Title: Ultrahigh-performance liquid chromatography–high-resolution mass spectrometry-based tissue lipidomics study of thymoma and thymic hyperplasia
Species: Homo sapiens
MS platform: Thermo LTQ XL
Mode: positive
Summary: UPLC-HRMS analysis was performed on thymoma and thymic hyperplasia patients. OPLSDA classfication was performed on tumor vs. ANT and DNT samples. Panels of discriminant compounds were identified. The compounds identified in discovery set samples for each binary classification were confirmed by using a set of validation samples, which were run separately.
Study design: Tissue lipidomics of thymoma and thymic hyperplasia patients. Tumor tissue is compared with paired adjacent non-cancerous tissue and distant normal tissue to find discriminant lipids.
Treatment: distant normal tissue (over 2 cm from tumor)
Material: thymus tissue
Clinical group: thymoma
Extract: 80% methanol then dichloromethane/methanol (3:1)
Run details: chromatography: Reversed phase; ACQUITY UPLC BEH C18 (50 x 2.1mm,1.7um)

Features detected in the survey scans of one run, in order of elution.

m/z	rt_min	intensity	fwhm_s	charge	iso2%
946.840	15.92	3.5e4	10	1	15
221.060	15.92	2.3e4	95	-	-
743.615	15.92	6.3e3	15	1	-
198.728	15.92	4.6e3	15	-	-
636.662	15.92	3.6e3	7	-	-
897.751	15.92	3.6e3	15	-	-
166.086	15.92	3.0e3	57	-	-
630.616	15.94	2.4e4	30	1	-
861.871	15.94	1.2e4	6	1	-
808.700	15.94	5.1e3	10	1	-
1179.826	15.94	3.1e3	18	-	-
104.106	15.96	2.4e4	113	-	-
769.628	15.96	8.0e3	8	1	-
874.722	15.96	7.7e3	7	1	-
900.737	15.96	4.5e3	8	1	-
416.371	15.96	4.0e3	16	-	-
878.757	15.98	1.9e4	6	1	-
815.688	15.98	1.7e4	5	-	-
962.834	15.98	5.8e3	15	-	-
834.715	15.98	5.5e3	8	-	-
696.647	15.98	4.1e3	14	-	-
811.617	15.98	3.9e3	9	-	-
821.742	15.98	3.7e3	11	-	-
378.999	15.99	6.8e3	95	-	-
821.660	16.01	9.9e3	7	1	-
795.644	16.01	5.7e3	12	1	-
244.190	16.01	3.8e3	31	-	-
161.070	16.01	3.0e3	25	-	-
116.143	16.03	5.9e4	107	-	-
918.751	16.03	3.8e4	15	1	12
196.842	16.03	9.3e3	11	-	-
325.219	16.03	8.7e3	73	-	-
948.787	16.03	7.4e3	7	1	-
727.661	16.03	5.7e3	13	-	-
464.371	16.03	4.9e3	47	-	-
837.633	16.03	4.2e3	9	1	-
852.763	16.03	3.5e3	45	-	-
158.081	16.03	3.3e3	56	-	-
128.070	16.03	3.2e3	9	-	-
158.963	16.05	4.6e3	52	-	-
757.631	16.05	4.0e3	33	-	-
847.758	16.05	3.0e3	11	-	-
678.673	16.06	6.5e3	8	-	-
588.604	16.06	4.8e3	11	1	-
1061.821	16.06	4.6e3	7	1	-
250.971	16.06	3.5e3	38	-	-
280.263	16.06	3.1e3	50	-	-
726.658	16.08	1.1e4	18	-	-
847.675	16.10	7.4e3	8	1	-
318.942	16.10	5.2e3	45	-	-
896.809	16.10	5.2e3	8	-	-
873.691	16.12	1.1e4	11	1	-
782.708	16.12	4.3e3	12	-	-
878.777	16.12	4.1e3	19	-	-
429.229	16.12	3.5e3	15	-	-
863.650	16.12	3.4e3	8	1	-
752.674	16.13	4.7e4	13	1	-
908.745	16.13	7.3e3	7	1	-
198.735	16.13	3.9e3	11	-	-
102.533	16.15	6.5e4	7	-	-
102.645	16.15	4.0e4	7	-	-
1022.357	16.15	2.3e4	9	1	67
915.680	16.15	1.2e4	7	1	22
880.715	16.15	1.2e4	7	1	-
896.740	16.15	9.3e3	9	-	-
102.756	16.15	8.3e3	4	-	-
951.817	16.15	6.7e3	7	-	-
895.722	16.15	5.5e3	6	1	-
1082.831	16.15	5.5e3	6	1	-
889.664	16.15	4.9e3	10	-	-
944.767	16.17	6.4e4	6	1	-
972.797	16.17	3.4e4	8	1	-
899.706	16.17	2.8e4	7	1	20
198.725	16.17	6.1e3	4	-	-
776.746	16.17	5.2e3	8	-	-
856.719	16.17	5.2e3	19	-	-
899.772	16.17	5.2e3	9	-	-
110.483	16.17	5.0e3	4	-	-
821.805	16.17	4.4e3	7	1	-
116.143	16.20	5.6e4	31	-	-
847.714	16.20	1.2e4	6	1	28
196.841	16.20	8.5e3	14	-	-
360.361	16.20	6.7e3	18	-	-
1026.356	16.20	4.8e3	10	-	-
1128.309	16.20	4.2e3	8	1	-
794.923	16.20	3.6e3	9	-	-
971.785	16.20	3.0e3	10	-	-
806.721	16.22	6.5e4	11	1	14
802.762	16.22	1.9e4	6	1	18
847.819	16.22	1.4e4	6	1	-
894.806	16.22	1.1e4	9	-	-
778.690	16.24	7.1e4	13	1	-
922.836	16.24	1.3e4	7	1	-
858.752	16.24	1.1e4	13	-	-
948.853	16.24	1.1e4	6	1	26
218.138	16.24	6.1e3	72	-	-
151.061	16.24	4.1e3	71	-	-
724.715	16.24	3.7e3	19	1	-
804.705	16.25	3.9e4	12	1	-
832.736	16.25	3.1e4	10	1	14
922.842	16.25	8.2e3	10	-	-
692.689	16.25	3.3e3	8	-	-
1058.833	16.25	3.0e3	7	1	-
856.735	16.27	1.7e4	7	1	-
882.751	16.27	1.7e4	6	1	-
884.767	16.27	1.4e4	6	1	-
910.782	16.27	1.3e4	6	1	-
632.631	16.27	9.5e3	38	1	-
974.813	16.29	2.7e4	6	1	-
830.721	16.29	9.4e3	19	1	-
105.424	16.29	4.3e3	4	-	-
331.339	16.29	3.2e3	13	-	-
250.972	16.29	3.0e3	8	-	-
102.309	16.31	1.5e4	7	-	-
771.644	16.31	6.2e3	6	1	-
813.634	16.31	4.9e3	6	-	-
102.421	16.31	4.9e3	4	-	-
792.737	16.31	4.3e3	6	-	-
797.660	16.32	1.1e4	6	1	-
839.650	16.32	7.4e3	9	-	-
823.675	16.34	1.9e4	7	1	-
724.679	16.34	4.7e3	17	-	-
970.781	16.34	3.3e3	13	-	-
196.843	16.36	1.1e4	9	-	-
885.776	16.36	3.1e3	5	-	-
849.691	16.37	2.7e4	7	1	13
818.696	16.37	1.3e4	8	1	-
818.756	16.37	1.0e4	8	-	-
865.665	16.37	9.7e3	8	1	-
899.814	16.37	8.9e3	15	-	-
899.755	16.37	6.5e3	9	-	-
792.679	16.37	6.4e3	6	-	-
211.187	16.37	3.8e3	7	-	-
870.708	16.39	1.4e4	12	1	37
870.813	16.41	1.2e4	11	-	-
870.681	16.41	7.7e3	10	1	-
896.658	16.41	5.9e3	6	-	-
893.799	16.41	4.6e3	22	-	-
191.085	16.41	3.3e3	17	-	-
1068.344	16.42	4.9e4	7	1	86
897.731	16.42	2.6e4	7	1	28
429.213	16.42	6.4e3	14	-	-
224.446	16.42	5.8e3	8	-	-
884.750	16.42	4.8e3	33	1	-
938.797	16.42	4.4e3	10	-	-
315.341	16.42	4.2e3	11	-	-
231.202	16.42	4.1e3	8	-	-
853.722	16.42	3.8e3	10	1	-
876.779	16.42	3.7e3	6	-	-
901.721	16.44	5.3e4	9	1	19
102.980	16.44	2.1e4	7	-	-
953.830	16.44	2.0e4	6	1	-
273.493	16.44	1.2e4	6	-	-
198.732	16.44	1.1e4	11	-	-
224.195	16.44	1.1e4	8	2	-
1096.375	16.44	1.0e4	7	-	-
794.915	16.44	7.9e3	11	-	-
217.691	16.44	7.0e3	10	-	-
938.812	16.44	5.9e3	8	-	-
925.714	16.44	5.8e3	8	-	-
925.730	16.44	5.6e3	6	-	-
680.688	16.44	4.6e3	19	-	-
241.434	16.44	4.0e3	14	-	-
937.791	16.44	3.7e3	12	-	-
879.738	16.44	3.7e3	9	-	-
283.018	16.44	3.6e3	18	-	-
123.091	16.44	3.4e3	13	-	-
124.038	16.44	3.2e3	97	-	-
186.148	16.44	3.1e3	15	-	-
316.963	16.44	3.0e3	6	-	-
974.812	16.45	4.4e4	7	1	-
875.707	16.45	3.3e4	12	1	23
917.695	16.45	2.5e4	9	1	22
196.839	16.45	1.7e4	8	-	-
1097.376	16.45	1.5e4	8	1	52
873.796	16.45	9.9e3	8	-	-
897.843	16.45	8.8e3	8	1	68
794.907	16.45	7.3e3	13	-	-
965.724	16.45	5.9e3	12	-	-
618.065	16.45	5.4e3	11	-	-
940.792	16.45	5.4e3	11	-	-
105.199	16.45	3.8e3	4	-	-
1142.256	16.45	3.6e3	9	-	-
217.942	16.45	3.6e3	8	-	-
952.792	16.45	3.4e3	6	-	-
374.362	16.45	3.3e3	13	-	-
102.309	16.47	1.4e4	5	-	-
891.680	16.47	1.3e4	12	1	-
198.729	16.47	9.7e3	13	-	-
972.798	16.47	8.6e3	7	-	-
100.089	16.47	7.2e3	7	-	-
980.860	16.47	6.7e3	10	-	-
137.045	16.47	6.5e3	30	-	-
896.613	16.47	5.2e3	5	3	-
870.916	16.47	3.8e3	7	-	-
196.919	16.47	3.6e3	8	-	-
188.127	16.47	3.6e3	11	-	-
942.808	16.47	3.4e3	8	-	-
416.372	16.47	3.2e3	14	-	-
681.482	16.48	5.2e3	7	-	-
432.236	16.48	3.9e3	14	-	-
852.762	16.48	3.0e3	8	-	-
754.689	16.50	3.5e4	15	1	15
808.718	16.50	7.9e3	4	-	-
151.061	16.50	4.0e3	16	-	-
803.767	16.50	3.9e3	12	-	-
352.247	16.50	3.6e3	8	-	-
738.693	16.50	3.5e3	12	-	-
260.222	16.50	3.5e3	12	-	-
804.778	16.52	2.3e4	6	1	17
778.762	16.52	1.0e4	6	1	-
823.820	16.52	6.7e3	6	1	-
294.981	16.52	4.9e3	11	-	-
173.201	16.52	4.0e3	21	-	-
864.761	16.52	3.8e3	11	-	-
236.113	16.52	3.7e3	19	-	-
700.624	16.52	3.4e3	10	-	-
849.835	16.53	1.3e4	5	1	-
388.341	16.53	4.0e3	11	-	-
830.793	16.53	3.4e3	6	-	-
588.605	16.53	3.4e3	8	-	-
150.112	16.53	3.4e3	5	-	-
785.659	16.53	3.4e3	7	-	-
786.663	16.53	3.3e3	6	-	-
912.798	16.55	5.7e4	6	1	14
862.771	16.55	6.1e3	9	-	-
914.848	16.55	4.9e3	9	-	-
811.676	16.55	4.3e3	7	1	-
228.195	16.55	4.0e3	10	-	-
307.054	16.55	3.8e3	12	-	-
618.054	16.55	3.4e3	5	-	-
105.424	16.57	9.4e3	4	-	-
105.535	16.57	3.4e3	4	-	-
228.989	16.57	3.0e3	10	-	-
105.648	16.58	2.3e4	5	-	-
927.737	16.58	1.0e4	6	1	-
171.185	16.58	4.6e3	47	-	-
888.833	16.58	3.9e3	8	-	-
173.201	16.58	3.6e3	4	-	-
953.749	16.58	3.4e3	5	1	-
102.533	16.60	5.2e4	6	-	-
102.645	16.60	3.2e4	5	-	-
943.710	16.60	5.6e3	5	1	-
194.117	16.60	3.2e3	8	-	-
1142.363	16.62	1.4e4	8	-	-
825.692	16.63	1.5e4	9	1	-
841.667	16.63	6.1e3	12	-	-
799.677	16.63	6.1e3	7	1	-
1117.884	16.63	5.9e3	6	-	-
1171.395	16.63	4.1e3	5	-	-
851.708	16.65	2.7e4	8	-	-
1143.362	16.65	1.7e4	7	1	64
211.691	16.68	1.3e4	6	-	-
867.682	16.68	8.0e3	11	-	-
205.187	16.68	6.0e3	6	-	-
837.729	16.68	4.7e3	8	-	-
823.743	16.70	4.3e4	5	-	-
852.711	16.70	1.5e4	8	1	-
198.735	16.70	1.5e4	7	-	-
872.993	16.70	9.8e3	6	-	-
821.711	16.70	7.6e3	7	-	-
913.788	16.70	7.2e3	7	-	-
198.738	16.70	6.6e3	8	-	-
601.485	16.70	6.3e3	5	-	-
214.906	16.70	4.6e3	5	-	-
877.721	16.71	6.1e4	10	-	-
846.785	16.71	4.9e4	7	1	-
196.840	16.71	4.2e4	10	-	-
283.741	16.71	3.7e4	8	-	-
218.195	16.71	3.4e4	7	2	-
224.699	16.71	2.6e4	6	2	-
919.710	16.71	2.4e4	9	1	-
899.872	16.71	2.2e4	6	1	-
820.766	16.71	2.1e4	8	1	-
794.918	16.71	1.6e4	6	-	-
855.730	16.71	1.6e4	5	-	-
224.949	16.71	1.6e4	7	-	-
965.697	16.71	1.4e4	8	-	-
618.048	16.71	1.2e4	9	-	-
872.510	16.71	1.1e4	4	2	-
872.525	16.71	1.1e4	5	2	-
873.156	16.71	1.1e4	5	-	-
939.808	16.71	1.0e4	7	-	-
221.411	16.71	9.7e3	6	-	-
873.113	16.71	9.2e3	5	-	-
315.332	16.71	8.7e3	9	-	-
196.760	16.71	8.7e3	7	-	-
196.920	16.71	8.5e3	6	-	-
881.754	16.71	8.2e3	10	-	-
873.044	16.71	8.1e3	6	-	-
893.696	16.73	3.0e4	10	1	19
198.730	16.73	2.7e4	7	-	-
899.696	16.73	2.5e4	4	1	-
218.446	16.73	1.9e4	7	-	-
794.908	16.73	1.8e4	10	-	-
429.201	16.73	1.6e4	9	-	-
900.855	16.73	1.5e4	9	-	-
851.778	16.73	1.1e4	11	-	-
873.055	16.73	9.4e3	6	-	-
198.724	16.73	8.2e3	7	-	-
241.427	16.73	7.8e3	11	-	-
942.806	16.73	7.2e3	7	-	-
218.320	16.73	6.8e3	5	-	-
190.758	16.73	6.0e3	10	-	-
872.839	16.74	6.0e4	7	1	23
898.708	16.74	2.8e4	6	-	-
273.493	16.74	2.7e4	4	-	-
198.732	16.74	2.4e4	6	-	-
955.848	16.74	2.1e4	8	1	29
898.689	16.74	1.9e4	7	-	-
855.748	16.74	1.3e4	10	1	-
882.758	16.74	1.2e4	7	-	-
910.781	16.74	9.3e3	15	-	-
900.912	16.74	8.7e3	8	-	-
903.736	16.76	5.4e4	9	1	28
878.724	16.76	3.6e4	10	1	-
100.313	16.76	1.9e4	6	-	-
228.149	16.76	5.0e3	21	-	-
175.163	16.77	7.2e3	48	-	-
976.827	16.79	2.0e4	9	-	-
113.107	16.79	2.0e4	13	-	-
173.201	16.79	4.3e3	11	-	-
318.299	16.80	4.7e3	11	-	-
172.133	16.80	4.7e3	9	-	-
318.942	16.80	4.3e3	9	-	-
338.340	16.82	4.8e3	9	-	-
228.195	16.82	4.4e3	11	-	-
186.043	16.82	4.0e3	8	-	-
172.152	16.82	3.2e3	7	-	-
105.648	16.83	1.5e4	6	3	-
139.122	16.83	7.0e3	16	-	-
114.065	16.83	5.6e3	7	-	-
924.757	16.83	4.8e3	8	-	-
126.054	16.83	3.8e3	6	-	-
250.971	16.83	3.7e3	9	-	-
734.735	16.83	3.3e3	7	-	-
929.752	16.85	8.2e3	9	1	-
104.114	16.85	7.5e3	17	-	-
158.963	16.85	4.4e3	8	-	-
837.752	16.85	3.5e3	7	-	-
116.143	16.86	5.4e4	11	-	-
102.757	16.86	5.3e4	10	-	-
102.869	16.86	3.3e4	8	-	-
912.797	16.86	3.1e4	7	1	-
105.871	16.86	1.7e4	6	-	-
940.828	16.86	1.4e4	6	1	-
141.113	16.86	7.3e3	9	-	-
865.723	16.86	7.2e3	6	1	-
945.726	16.86	5.4e3	3	-	-
813.692	16.86	5.3e3	6	1	-
1159.051	16.86	5.0e3	5	-	-
144.065	16.86	4.8e3	9	-	-
891.739	16.86	4.7e3	7	-	-
464.371	16.86	3.6e3	8	-	-
324.216	16.88	5.3e4	10	1	-
436.340	16.88	4.2e4	10	1	-
221.059	16.88	2.3e4	12	-	-
378.999	16.88	8.0e3	11	-	-
708.508	16.88	6.7e3	11	1	-
839.707	16.88	6.1e3	8	1	-
110.059	16.88	6.1e3	10	-	-
852.800	16.88	4.5e3	7	-	-
794.889	16.88	4.2e3	6	-	-
134.986	16.88	4.2e3	9	-	-
240.180	16.88	4.1e3	7	-	-
853.804	16.88	4.0e3	8	-	-
186.148	16.88	3.0e3	9	-	-
272.937	16.88	3.0e3	6	-	-
143.153	16.90	7.4e3	13	-	-
826.776	16.90	6.7e3	8	-	-
916.863	16.90	6.3e3	6	1	-
516.423	16.90	5.7e3	10	-	-
114.091	16.90	5.1e3	8	-	-
352.247	16.90	3.7e3	6	-	-
171.185	16.91	5.6e3	10	-	-
822.781	16.95	1.4e4	3	-	-
900.925	16.96	2.1e4	8	-	-
875.063	16.96	1.2e4	4	2	-
877.769	16.96	9.2e3	4	-	-
196.847	16.98	4.5e4	5	-	-
198.735	16.98	3.4e4	5	-	-
906.755	16.98	2.6e4	11	-	-
875.909	16.98	1.9e4	7	-	-
429.222	16.98	1.8e4	10	-	-
618.079	16.98	1.4e4	8	-	-
198.739	16.98	9.9e3	9	-	-
944.823	16.98	8.5e3	10	-	-
212.446	16.98	7.0e3	7	-	-
875.700	16.99	5.2e4	6	-	-
218.699	16.99	4.2e4	7	2	-
901.711	16.99	3.5e4	5	1	-
225.203	16.99	2.8e4	8	2	-
875.921	16.99	2.3e4	8	-	-
874.548	16.99	2.3e4	6	3	-
956.860	16.99	2.2e4	8	1	-
218.950	16.99	2.2e4	7	-	-
875.019	16.99	2.0e4	6	-	-
904.798	16.99	2.0e4	9	-	-
875.033	16.99	1.9e4	4	-	-
225.453	16.99	1.7e4	7	-	-
